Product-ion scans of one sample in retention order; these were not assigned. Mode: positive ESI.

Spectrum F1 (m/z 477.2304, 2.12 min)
[
90.0866 / 43
120.0784 / 38
131.0010 / 33
162.0267 / 45
166.0843 / 43
180.9799 / 67
181.0649 / 52
182.0666 / 71
213.0596 / 54
213.0917 / 702
214.0911 / 90
222.0046 / 36
241.8884 / 59
265.0993 / 37
268.0527 / 32
301.0732 / 61
302.0728 / 36
304.1388 / 34
311.0847 / 30
318.8846 / 32
324.9113 / 34
477.2298 / 999
]

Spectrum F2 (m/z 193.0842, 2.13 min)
[
107.0507 / 421
113.9574 / 294
121.0275 / 410
123.0919 / 315
127.0015 / 536
133.0623 / 400
134.9790 / 568
135.0214 / 336
135.0432 / 999
135.0963 / 452
138.0674 / 410
145.0598 / 326
148.0519 / 389
149.0552 / 252
150.0125 / 357
150.0937 / 284
151.0063 / 515
151.0956 / 294
164.0672 / 326
174.0918 / 368
175.0625 / 231
193.0864 / 999
]

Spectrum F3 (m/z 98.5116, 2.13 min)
[
87.0021 / 273
89.5081 / 112
96.0083 / 375
96.0317 / 151
98.5130 / 999
]

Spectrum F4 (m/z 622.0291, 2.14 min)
[
125.9902 / 43
170.9692 / 47
171.9546 / 30
212.8986 / 28
214.0190 / 23
245.9379 / 23
247.9345 / 50
254.9234 / 27
267.9418 / 29
269.9341 / 26
287.9455 / 25
289.9633 / 33
290.9343 / 36
331.9574 / 67
373.9623 / 34
455.9929 / 38
457.9773 / 26
476.0107 / 56
477.9906 / 40
519.9995 / 30
540.0058 / 113
622.0289 / 999
]

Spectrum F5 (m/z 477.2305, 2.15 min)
[
90.0928 / 30
142.0762 / 20
152.8704 / 20
153.0660 / 71
181.0651 / 95
189.0296 / 22
190.0293 / 26
197.0579 / 25
198.0651 / 26
213.0612 / 26
213.0928 / 999
214.0957 / 176
243.0327 / 24
246.7709 / 22
282.1126 / 21
314.0251 / 26
346.0246 / 24
351.9848 / 22
451.2291 / 30
457.2549 / 22
466.0385 / 22
477.2312 / 266
]

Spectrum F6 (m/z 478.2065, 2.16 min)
[
91.0951 / 18
110.0699 / 18
123.0443 / 21
128.9861 / 20
142.0747 / 23
152.0601 / 41
153.0709 / 43
181.0645 / 164
195.0920 / 17
198.0637 / 64
210.1658 / 17
213.0913 / 999
214.0936 / 169
233.1249 / 18
246.9476 / 16
287.0123 / 22
302.1802 / 18
326.0924 / 20
407.4875 / 16
415.2492 / 18
443.1135 / 17
478.2128 / 35
]

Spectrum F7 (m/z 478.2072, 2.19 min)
[
82.9425 / 142
137.9674 / 101
181.0647 / 189
198.0681 / 95
208.0617 / 104
211.0816 / 104
213.0608 / 104
213.0896 / 999
214.0927 / 397
215.9996 / 129
234.0196 / 113
262.0662 / 104
281.1046 / 88
282.0775 / 88
285.1295 / 91
292.1389 / 113
301.0322 / 129
313.8841 / 91
326.0495 / 161
336.8802 / 91
362.0493 / 104
365.4098 / 104
]

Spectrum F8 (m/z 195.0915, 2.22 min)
[
105.0714 / 148
113.9636 / 126
133.0972 / 48
135.0422 / 313
136.0439 / 106
152.9625 / 122
153.0132 / 106
155.0327 / 77
158.8028 / 58
164.0261 / 35
172.9805 / 81
179.1081 / 84
195.0886 / 999
]

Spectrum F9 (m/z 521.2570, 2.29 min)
[
110.0702 / 34
123.0448 / 27
168.9791 / 40
173.0133 / 29
173.0809 / 30
182.0436 / 27
207.1504 / 30
280.1414 / 27
316.9590 / 50
336.0238 / 29
349.1762 / 27
360.9464 / 42
405.4609 / 27
427.7271 / 29
437.2683 / 35
449.2893 / 32
451.5036 / 27
507.4938 / 124
507.5623 / 49
507.9941 / 29
519.3054 / 30
521.2543 / 999
]

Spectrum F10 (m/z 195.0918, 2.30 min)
[
82.0269 / 114
84.9369 / 137
89.0569 / 133
105.0358 / 153
114.9664 / 101
133.9270 / 117
134.0191 / 179
135.0414 / 192
138.0638 / 238
138.0892 / 124
139.0675 / 68
150.0470 / 39
153.0658 / 104
154.9745 / 114
179.0309 / 94
195.0904 / 999
]

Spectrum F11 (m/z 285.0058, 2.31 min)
[
97.1022 / 40
114.0452 / 42
117.0556 / 131
132.9857 / 42
143.0723 / 259
158.0252 / 47
158.0835 / 58
169.0537 / 67
187.0659 / 81
197.9751 / 44
211.9940 / 71
223.9708 / 348
225.9689 / 391
226.9751 / 42
247.1272 / 42
265.9766 / 175
266.9864 / 98
267.9803 / 999
268.9796 / 174
269.9846 / 47
283.1556 / 46
283.2611 / 84
]

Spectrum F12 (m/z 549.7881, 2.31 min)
[
83.0605 / 158
110.0704 / 374
115.9585 / 425
150.9663 / 113
158.0857 / 155
159.0932 / 139
169.0806 / 142
220.9109 / 126
244.1442 / 135
263.1004 / 116
272.1004 / 119
290.9100 / 171
296.1565 / 126
340.9936 / 129
371.1857 / 139
470.9941 / 132
507.5038 / 274
507.9993 / 116
516.5236 / 232
519.0133 / 203
528.7568 / 129
549.7905 / 999
]

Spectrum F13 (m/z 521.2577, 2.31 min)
[
77.9398 / 38
137.0610 / 36
148.0018 / 37
151.0389 / 33
233.0551 / 38
241.0413 / 47
292.7120 / 37
311.0272 / 38
330.9701 / 38
379.2288 / 41
389.1476 / 44
419.1617 / 40
424.9789 / 38
450.9691 / 39
459.2761 / 44
485.2867 / 34
498.4935 / 192
498.9850 / 46
504.4472 / 38
507.4987 / 129
519.1852 / 49
521.2598 / 999
]

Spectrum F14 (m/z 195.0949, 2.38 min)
[
89.0635 / 115
93.0672 / 131
96.0140 / 35
119.0889 / 99
123.0294 / 118
131.9776 / 83
133.0995 / 67
135.0145 / 86
135.0409 / 67
138.0650 / 500
142.0463 / 77
149.0933 / 109
150.9698 / 157
152.0734 / 96
154.9998 / 122
156.0551 / 131
163.0795 / 125
170.9735 / 86
177.1002 / 118
180.0829 / 86
193.0148 / 131
195.0937 / 999
]

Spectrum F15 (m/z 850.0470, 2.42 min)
[
129.1054 / 69
155.0008 / 54
209.1153 / 67
227.9251 / 95
247.8507 / 59
247.9264 / 59
259.1216 / 75
288.9643 / 51
299.9334 / 59
327.9310 / 51
408.9908 / 63
438.9568 / 65
471.9536 / 69
563.9611 / 54
604.0291 / 85
612.9055 / 60
615.2050 / 57
673.2936 / 52
673.4800 / 82
807.9956 / 999
808.9980 / 192
850.0348 / 235
]

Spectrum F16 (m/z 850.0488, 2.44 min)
[
139.0350 / 116
175.9867 / 87
193.0822 / 80
211.1328 / 73
216.1310 / 78
226.9964 / 85
227.9220 / 118
257.9585 / 91
299.1110 / 91
309.9427 / 78
344.9900 / 96
345.9247 / 80
357.9875 / 82
359.9443 / 140
543.9616 / 118
655.9772 / 76
673.9271 / 87
675.9854 / 149
807.9944 / 999
809.0029 / 171
835.9935 / 134
850.0425 / 82
]

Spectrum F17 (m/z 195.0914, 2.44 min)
[
109.9583 / 62
131.0013 / 54
131.9490 / 134
135.0433 / 163
138.0673 / 91
148.9311 / 70
149.1042 / 137
151.0736 / 86
151.1159 / 80
153.0132 / 83
169.1326 / 67
177.0767 / 91
179.9838 / 37
195.0925 / 999
]

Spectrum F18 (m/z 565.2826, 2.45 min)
[
194.0401 / 57
212.9174 / 68
216.0730 / 64
228.9513 / 68
234.0863 / 85
244.0359 / 90
250.0351 / 64
261.0488 / 109
269.1378 / 57
271.9923 / 68
305.1743 / 76
321.0897 / 70
338.9671 / 80
351.1698 / 64
358.2416 / 104
361.1980 / 63
390.0270 / 82
392.0908 / 57
536.1787 / 73
561.4003 / 96
562.3177 / 66
565.2817 / 999
]

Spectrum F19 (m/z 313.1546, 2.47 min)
[
115.8887 / 46
120.0367 / 70
120.0795 / 999
121.0825 / 64
129.0518 / 50
130.0567 / 56
137.0418 / 90
140.1048 / 82
156.9561 / 48
161.0158 / 54
166.0905 / 134
210.9756 / 52
219.2053 / 56
226.0514 / 68
231.0141 / 54
249.1386 / 54
269.0974 / 68
282.0145 / 74
282.8643 / 54
292.0628 / 48
311.1123 / 68
313.1506 / 524
]

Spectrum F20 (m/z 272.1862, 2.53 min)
[
84.0771 / 63
85.0267 / 160
107.0072 / 80
112.0812 / 94
115.0404 / 102
126.0237 / 72
143.0690 / 77
152.9376 / 105
171.8144 / 135
184.0766 / 86
184.9063 / 72
186.9589 / 86
197.0774 / 69
207.1481 / 144
212.9164 / 102
213.1056 / 179
224.9913 / 94
235.1391 / 144
239.1434 / 88
255.1201 / 77
255.9165 / 91
272.1896 / 999
]

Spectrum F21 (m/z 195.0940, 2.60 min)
[
76.9271 / 636
95.0842 / 378
97.9911 / 348
107.0461 / 378
114.9822 / 500
125.0863 / 424
131.9164 / 681
135.0416 / 515
138.0634 / 954
143.9255 / 530
170.9740 / 484
172.9708 / 772
177.0547 / 303
177.0781 / 378
179.1098 / 999
181.1102 / 938
]

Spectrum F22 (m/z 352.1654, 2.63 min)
[
84.0830 / 52
117.0302 / 60
118.0662 / 91
120.0801 / 999
142.9387 / 53
146.0603 / 180
166.0148 / 57
175.0870 / 55
181.0099 / 73
188.0705 / 913
189.0727 / 180
205.0405 / 52
205.0987 / 306
206.1018 / 53
207.9928 / 58
220.1127 / 57
295.1538 / 55
304.8556 / 55
306.1699 / 65
334.1382 / 65
350.2418 / 57
352.1680 / 855
]

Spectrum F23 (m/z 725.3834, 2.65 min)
[
137.0274 / 154
148.0316 / 138
159.0895 / 348
173.1291 / 198
230.8763 / 154
269.9054 / 138
272.9814 / 154
285.0588 / 146
356.9184 / 150
366.2172 / 186
368.9103 / 202
390.9070 / 154
423.0968 / 150
424.1517 / 218
438.4168 / 178
451.0994 / 162
531.9481 / 235
555.3289 / 178
590.9320 / 170
645.8503 / 142
681.9680 / 162
725.3855 / 999
]

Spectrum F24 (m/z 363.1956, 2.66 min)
[
86.0954 / 999
103.0586 / 106
110.1048 / 104
115.0760 / 110
117.0571 / 84
123.0492 / 84
132.0779 / 363
132.1034 / 471
142.0156 / 91
159.0899 / 275
160.0987 / 119
161.1086 / 91
175.1199 / 112
221.1115 / 93
225.1728 / 132
239.1111 / 160
287.0913 / 87
305.1309 / 104
316.1259 / 102
323.1797 / 123
329.7175 / 108
357.1783 / 104
]

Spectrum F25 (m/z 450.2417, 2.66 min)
[
86.0969 / 999
124.0861 / 234
132.0729 / 246
132.1033 / 986
133.1068 / 260
143.0307 / 285
150.9710 / 234
171.0324 / 324
223.1604 / 272
228.9295 / 253
252.1853 / 311
259.9818 / 266
267.1726 / 318
275.0750 / 227
277.1330 / 357
282.0417 / 266
283.1218 / 227
317.1037 / 227
351.6930 / 272
355.1644 / 240
363.6839 / 292
442.4113 / 357
]

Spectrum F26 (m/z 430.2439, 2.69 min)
[
81.0679 / 26
115.0417 / 45
116.0419 / 41
117.0429 / 24
123.1158 / 215
124.1192 / 34
148.0643 / 28
155.0031 / 26
155.1120 / 24
159.0644 / 222
160.0620 / 34
176.0943 / 37
216.1225 / 617
217.1275 / 44
295.2050 / 32
331.2038 / 25
361.2480 / 26
371.0994 / 26
378.0854 / 33
391.1558 / 27
412.1448 / 32
430.2461 / 999
]

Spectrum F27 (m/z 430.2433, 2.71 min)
[
81.0699 / 28
86.0994 / 16
99.0448 / 34
114.0292 / 16
115.0397 / 54
123.1171 / 117
159.0650 / 199
160.0707 / 19
176.0904 / 27
204.9286 / 16
216.0733 / 28
216.1236 / 653
217.1292 / 50
224.1262 / 20
241.0080 / 17
242.1417 / 21
299.1435 / 16
299.2088 / 26
309.0783 / 16
344.9718 / 21
370.9917 / 18
430.2455 / 999
]

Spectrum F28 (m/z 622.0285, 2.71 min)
[
182.9756 / 24
185.0941 / 25
204.9740 / 23
212.9163 / 61
225.9323 / 31
229.9198 / 31
246.9218 / 29
247.9391 / 41
274.9339 / 28
285.9452 / 25
290.9282 / 48
311.9571 / 39
329.9559 / 45
330.9984 / 27
331.9551 / 67
374.9596 / 24
393.9632 / 37
413.9721 / 27
455.9926 / 39
540.0111 / 113
558.0125 / 34
622.0291 / 999
]

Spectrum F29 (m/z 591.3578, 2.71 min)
[
89.0580 / 999
132.0795 / 162
133.0843 / 522
134.0872 / 301
175.0930 / 194
177.1116 / 522
201.0121 / 166
216.1055 / 175
219.1166 / 158
221.1308 / 162
309.1908 / 189
324.8702 / 166
367.0112 / 162
382.8453 / 189
397.2409 / 175
403.4549 / 171
426.9991 / 171
432.9920 / 166
438.0115 / 198
558.2443 / 243
573.1058 / 166
591.3610 / 166
]

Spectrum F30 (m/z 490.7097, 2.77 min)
[
110.0716 / 142
126.0629 / 44
154.0308 / 44
187.1475 / 41
205.0426 / 53
210.0307 / 46
241.0407 / 47
250.0561 / 51
287.1276 / 39
309.0201 / 48
319.1013 / 42
333.1402 / 45
340.1248 / 48
348.0961 / 42
351.1558 / 48
364.1306 / 45
410.1604 / 37
419.1151 / 41
434.6671 / 37
437.1382 / 42
483.7152 / 126
490.7103 / 999
]

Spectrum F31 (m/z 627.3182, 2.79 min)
[
110.0696 / 154
132.1017 / 117
201.0816 / 130
209.0960 / 147
241.9367 / 117
252.0965 / 154
317.0236 / 107
330.9393 / 137
357.0728 / 124
376.8102 / 127
437.7305 / 164
450.1715 / 114
451.1973 / 170
491.1992 / 120
505.2097 / 124
525.0181 / 154
537.4503 / 140
569.3232 / 307
578.9750 / 130
624.0160 / 194
624.2484 / 157
627.3146 / 999
]

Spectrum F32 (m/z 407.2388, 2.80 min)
[
86.0928 / 81
128.1058 / 231
152.1030 / 53
164.1044 / 52
170.1180 / 67
176.0712 / 120
195.1375 / 46
212.1228 / 61
219.9057 / 50
230.1357 / 91
231.1407 / 70
245.1873 / 328
265.0753 / 49
280.1256 / 55
287.1452 / 55
287.1972 / 999
309.0034 / 63
321.2171 / 53
371.1474 / 70
371.2224 / 74
381.1169 / 61
407.2405 / 348
]

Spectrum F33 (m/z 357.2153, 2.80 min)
[
80.0233 / 54
115.0393 / 159
123.1190 / 55
130.0593 / 73
143.0946 / 252
159.0639 / 66
164.9901 / 51
180.9248 / 76
183.1985 / 50
191.0371 / 63
202.0743 / 57
202.1064 / 410
214.0521 / 57
216.1208 / 303
245.0092 / 69
250.0280 / 137
250.1545 / 786
265.9682 / 50
324.2146 / 89
344.9152 / 51
349.6812 / 61
357.2153 / 999
]

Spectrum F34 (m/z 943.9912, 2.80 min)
[
159.0913 / 121
183.1095 / 64
212.1034 / 94
228.0971 / 87
296.1468 / 98
339.7088 / 77
347.0008 / 94
357.1656 / 74
362.9559 / 75
375.1689 / 104
399.1964 / 74
408.0207 / 68
416.8437 / 94
417.9760 / 94
435.1813 / 147
487.7490 / 87
531.9065 / 75
641.4667 / 64
714.1122 / 85
800.8726 / 85
942.4701 / 479
943.9885 / 999
]

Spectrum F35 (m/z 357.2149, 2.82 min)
[
120.9983 / 145
121.9559 / 124
123.1132 / 127
126.0534 / 174
156.1008 / 171
159.0660 / 164
202.1102 / 214
216.1175 / 243
219.0085 / 145
222.1302 / 156
227.1742 / 174
231.0707 / 142
250.1081 / 145
250.1551 / 999
251.1583 / 280
259.9529 / 127
299.0347 / 189
316.9217 / 153
317.9885 / 131
355.1651 / 196
355.2079 / 149
357.2158 / 788
]

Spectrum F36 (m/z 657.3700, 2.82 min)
[
134.0904 / 35
221.0365 / 19
226.1640 / 36
232.0900 / 24
272.9045 / 24
278.9626 / 30
315.9479 / 21
345.0823 / 23
369.0142 / 24
391.8447 / 20
399.0344 / 20
403.1472 / 23
407.0883 / 28
407.8510 / 22
410.4922 / 31
461.0781 / 24
504.8893 / 23
511.0672 / 29
564.8833 / 20
596.3259 / 20
612.2277 / 21
657.3664 / 999
]

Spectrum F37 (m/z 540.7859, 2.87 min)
[
86.0960 / 143
110.0704 / 122
162.0532 / 129
236.9532 / 139
241.0995 / 157
259.0129 / 129
268.9924 / 150
328.2016 / 178
330.8724 / 146
349.9889 / 226
395.4884 / 289
427.2369 / 164
441.4940 / 132
465.2108 / 132
477.0957 / 247
498.4980 / 999
507.5021 / 665
507.9904 / 150
509.9959 / 230
510.6984 / 122
516.5021 / 118
528.4315 / 261
]

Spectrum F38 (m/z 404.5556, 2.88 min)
[
86.0968 / 999
87.1027 / 83
110.0704 / 108
112.0855 / 58
124.0873 / 58
130.0639 / 160
132.0857 / 183
132.1022 / 336
157.1069 / 107
159.0920 / 515
160.0908 / 81
181.0607 / 100
216.1006 / 62
225.1684 / 90
242.1933 / 67
283.1745 / 71
297.1693 / 118
298.1700 / 73
361.6963 / 124
389.2381 / 87
390.2195 / 57
396.2018 / 132
]

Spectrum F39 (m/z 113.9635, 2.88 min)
[
89.9976 / 50
90.9424 / 145
97.0071 / 106
113.9632 / 999
]

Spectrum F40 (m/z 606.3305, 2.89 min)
[
83.0189 / 119
86.0954 / 537
110.0715 / 200
159.0895 / 197
194.0483 / 138
201.0443 / 113
214.9604 / 108
225.1701 / 211
237.1402 / 111
248.0712 / 130
297.1623 / 111
307.9429 / 111
344.2489 / 119
375.0006 / 108
396.2046 / 219
405.6947 / 127
408.2446 / 259
446.8990 / 138
520.1724 / 111
526.5048 / 170
541.2899 / 224
606.3334 / 999
]

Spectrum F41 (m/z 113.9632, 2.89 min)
[
90.9492 / 104
95.0476 / 104
113.9636 / 999
]

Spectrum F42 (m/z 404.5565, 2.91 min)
[
86.0958 / 999
122.1035 / 152
127.1141 / 164
131.0023 / 152
134.9610 / 136
138.0679 / 164
151.0391 / 189
158.1139 / 119
170.0613 / 156
186.0872 / 127
187.0902 / 123
245.0873 / 136
258.9622 / 132
275.0416 / 132
281.0554 / 284
284.1721 / 156
291.9914 / 115
297.8129 / 210
326.1435 / 144
326.9144 / 144
359.2414 / 127
369.1111 / 185
]

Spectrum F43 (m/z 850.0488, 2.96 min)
[
182.0505 / 82
227.9265 / 141
229.9195 / 92
236.9537 / 137
240.0029 / 74
245.9393 / 182
328.9701 / 84
408.8156 / 76
452.9663 / 74
460.9861 / 88
495.9749 / 86
504.9396 / 80
523.9427 / 76
566.8188 / 84
592.9340 / 76
626.9570 / 80
643.4540 / 94
675.9731 / 160
808.0052 / 999
808.9939 / 246
809.9842 / 121
850.0609 / 199
]

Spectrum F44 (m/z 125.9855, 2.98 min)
[
84.9594 / 999
109.0983 / 85
115.0285 / 100
]

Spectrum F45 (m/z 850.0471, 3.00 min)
[
165.9436 / 64
172.0027 / 37
229.0782 / 57
243.2172 / 38
245.9336 / 37
299.9211 / 39
350.1250 / 38
368.9277 / 40
482.0816 / 38
575.7906 / 43
583.9597 / 57
623.0234 / 41
650.6908 / 46
666.6812 / 42
695.8884 / 61
751.0187 / 45
756.1830 / 39
757.4628 / 39
807.9283 / 64
808.0018 / 999
809.0190 / 128
850.0421 / 197
]

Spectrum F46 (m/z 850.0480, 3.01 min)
[
170.0640 / 71
189.0133 / 50
189.0735 / 75
228.9140 / 55
229.9214 / 60
236.9626 / 135
245.9320 / 64
254.9685 / 63
293.6851 / 77
319.9320 / 85
387.9334 / 60
390.0055 / 84
471.9682 / 51
606.9374 / 54
639.3854 / 51
642.9261 / 53
675.9863 / 145
792.7552 / 63
797.3770 / 75
807.9984 / 999
809.0056 / 104
850.0490 / 360
]

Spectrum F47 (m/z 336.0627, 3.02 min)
[
139.0495 / 66
149.0146 / 97
166.0687 / 76
167.0819 / 72
173.0730 / 70
175.1470 / 66
224.9527 / 68
228.0181 / 74
229.0024 / 66
230.0411 / 231
257.9847 / 78
258.0338 / 485
259.0330 / 200
277.0713 / 68
286.0299 / 999
288.0214 / 233
289.0257 / 95
301.1198 / 70
316.1575 / 83
318.0494 / 161
321.0605 / 70
336.0604 / 650
]

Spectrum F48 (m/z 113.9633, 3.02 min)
[
108.9594 / 86
113.9642 / 999
]

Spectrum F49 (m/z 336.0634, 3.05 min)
[
163.1537 / 27
167.0710 / 59
168.0569 / 52
175.0291 / 26
195.0612 / 26
201.0910 / 28
214.0397 / 31
230.0373 / 203
231.0403 / 81
232.0329 / 48
258.0309 / 393
259.0323 / 55
260.0288 / 180
286.0256 / 981
287.0307 / 185
288.0218 / 132
289.0237 / 98
301.9164 / 28
307.1464 / 28
318.0540 / 228
320.0501 / 80
336.0656 / 999
]

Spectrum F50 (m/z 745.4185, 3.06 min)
[
171.0372 / 63
198.8958 / 54
219.0632 / 65
247.1011 / 58
267.0947 / 60
294.9256 / 58
296.1197 / 57
317.0044 / 68
344.6730 / 63
380.8343 / 54
414.8631 / 81
425.0486 / 55
456.0483 / 60
479.5759 / 54
483.2454 / 55
501.2531 / 83
503.0058 / 63
511.6840 / 57
540.7801 / 91
567.8730 / 60
724.4551 / 86
745.4228 / 999
]

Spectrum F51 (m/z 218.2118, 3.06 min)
[
97.0048 / 57
106.0824 / 59
112.9877 / 74
114.9151 / 23
116.9771 / 76
116.9969 / 51
124.9908 / 68
134.9889 / 76
172.0735 / 47
173.0381 / 47
177.0068 / 53
187.0707 / 53
193.0196 / 64
196.0272 / 79
200.2032 / 47
201.1689 / 61
202.9044 / 53
213.0102 / 38
218.2132 / 999
]

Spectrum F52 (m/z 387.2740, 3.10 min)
[
153.0566 / 11
178.1194 / 100
179.1219 / 17
196.1297 / 11
205.1317 / 999
206.1050 / 11
206.1349 / 110
223.1454 / 16
301.0804 / 10
]

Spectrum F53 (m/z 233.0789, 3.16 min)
[
102.0553 / 136
125.9840 / 52
129.0659 / 78
130.0661 / 81
131.0011 / 120
161.9630 / 139
165.0053 / 84
174.9158 / 73
174.9902 / 120
186.9577 / 37
188.1026 / 115
220.8277 / 73
221.0109 / 50
223.0552 / 94
233.0827 / 999
]

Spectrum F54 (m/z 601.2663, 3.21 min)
[
191.1147 / 41
212.0915 / 90
224.1063 / 135
225.1002 / 100
226.1090 / 40
227.1181 / 157
240.0886 / 42
241.0945 / 46
241.1339 / 83
255.1118 / 621
256.1096 / 76
257.1335 / 88
267.1114 / 75
283.1088 / 170
285.1236 / 293
286.1265 / 137
299.1429 / 106
300.1492 / 63
301.1186 / 610
301.1554 / 178
302.1202 / 100
601.2678 / 999
]

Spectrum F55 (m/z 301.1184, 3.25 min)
[
126.0246 / 121
126.9010 / 152
145.0063 / 125
145.9998 / 118
155.0278 / 134
196.0752 / 115
213.1048 / 218
216.1298 / 125
224.8577 / 149
227.0822 / 165
227.1195 / 311
229.1013 / 125
233.0507 / 112
235.0815 / 156
238.0795 / 152
255.1124 / 999
256.1263 / 143
257.1458 / 128
279.0748 / 174
283.1141 / 156
292.1346 / 162
301.1213 / 996
]

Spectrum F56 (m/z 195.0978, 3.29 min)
[
80.9433 / 93
83.0218 / 195
85.9440 / 229
98.9741 / 161
110.0740 / 224
115.9141 / 132
133.0810 / 190
133.9252 / 136
135.0481 / 209
136.0503 / 171
138.0684 / 127
147.0001 / 132
154.9635 / 171
156.0245 / 205
156.9560 / 78
163.0398 / 180
170.9774 / 112
185.0277 / 141
192.0102 / 312
195.0957 / 999
]

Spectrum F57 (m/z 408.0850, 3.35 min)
[
123.0429 / 61
132.9978 / 83
227.1250 / 66
230.0366 / 64
258.0298 / 559
260.0254 / 124
286.0266 / 999
287.9961 / 90
288.0235 / 180
304.0371 / 341
306.0288 / 263
308.0107 / 78
312.0249 / 64
326.9953 / 63
327.0380 / 63
332.0722 / 85
351.2364 / 63
362.0416 / 137
362.9757 / 61
363.0462 / 66
406.1582 / 64
408.0890 / 884
]

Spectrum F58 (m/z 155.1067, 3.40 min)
[
83.0141 / 136
95.0896 / 162
97.0631 / 140
109.1032 / 339
110.0223 / 143
110.0699 / 151
113.9648 / 215
129.0412 / 102
131.0376 / 155
131.9736 / 181
133.0294 / 121
136.9322 / 98
137.0942 / 392
138.0572 / 162
138.9543 / 94
151.9656 / 90
152.8060 / 49
155.1080 / 999
]

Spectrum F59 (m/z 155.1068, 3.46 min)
[
98.0733 / 305
113.9618 / 495
117.0366 / 363
122.9595 / 107
130.0681 / 999
131.9738 / 322
131.9978 / 281
135.1214 / 405
135.1796 / 165
136.9304 / 339
140.0330 / 330
140.9839 / 305
142.1753 / 132
153.0461 / 388
155.1088 / 784
]

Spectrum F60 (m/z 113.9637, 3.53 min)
[
86.9996 / 83
90.9468 / 66
95.9784 / 86
96.0071 / 121
100.9456 / 63
113.9647 / 999
]

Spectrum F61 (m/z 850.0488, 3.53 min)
[
127.0472 / 56
166.0340 / 63
173.1255 / 60
185.9576 / 63
272.9207 / 65
301.9292 / 52
310.1211 / 57
318.9185 / 59
334.7719 / 60
345.0191 / 72
359.8024 / 62
411.9328 / 72
510.3966 / 60
523.9494 / 57
665.6100 / 53
761.1165 / 55
788.7704 / 56
807.3555 / 94
807.8637 / 53
808.0007 / 999
809.0160 / 150
850.0464 / 200
]

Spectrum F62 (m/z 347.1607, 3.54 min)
[
162.0578 / 93
185.0996 / 132
186.0838 / 105
187.0983 / 88
188.1243 / 80
203.1059 / 102
210.0973 / 93
212.0458 / 134
215.1194 / 634
216.2219 / 97
219.9978 / 83
229.1270 / 83
250.9477 / 88
270.1308 / 95
277.2173 / 97
301.1268 / 95
301.1515 / 83
309.7672 / 85
311.9381 / 100
321.2175 / 110
329.1526 / 112
347.1625 / 999
]

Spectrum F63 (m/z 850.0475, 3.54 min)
[
104.0523 / 65
111.0853 / 82
235.0966 / 75
245.9411 / 115
248.9140 / 101
297.9283 / 105
317.9333 / 105
340.9215 / 82
364.8778 / 85
408.9874 / 77
436.9073 / 66
486.1281 / 68
503.0614 / 70
574.7375 / 71
655.9808 / 68
660.3604 / 84
718.7231 / 70
726.4543 / 71
808.0025 / 999
809.0015 / 134
809.9929 / 75
850.0535 / 213
]

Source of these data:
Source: Homo sapiens
Instrument: maXis 4G
Preparation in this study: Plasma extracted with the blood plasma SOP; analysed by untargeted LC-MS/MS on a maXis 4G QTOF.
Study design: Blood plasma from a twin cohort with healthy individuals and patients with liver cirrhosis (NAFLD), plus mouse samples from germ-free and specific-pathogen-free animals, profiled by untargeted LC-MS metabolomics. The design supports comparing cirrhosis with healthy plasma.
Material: blood plasma
Clinical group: liver cirrhosis
Data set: Nobel twin study blood plasma
Tags: blood, serum, twins, NAFLD, Cirrhosis
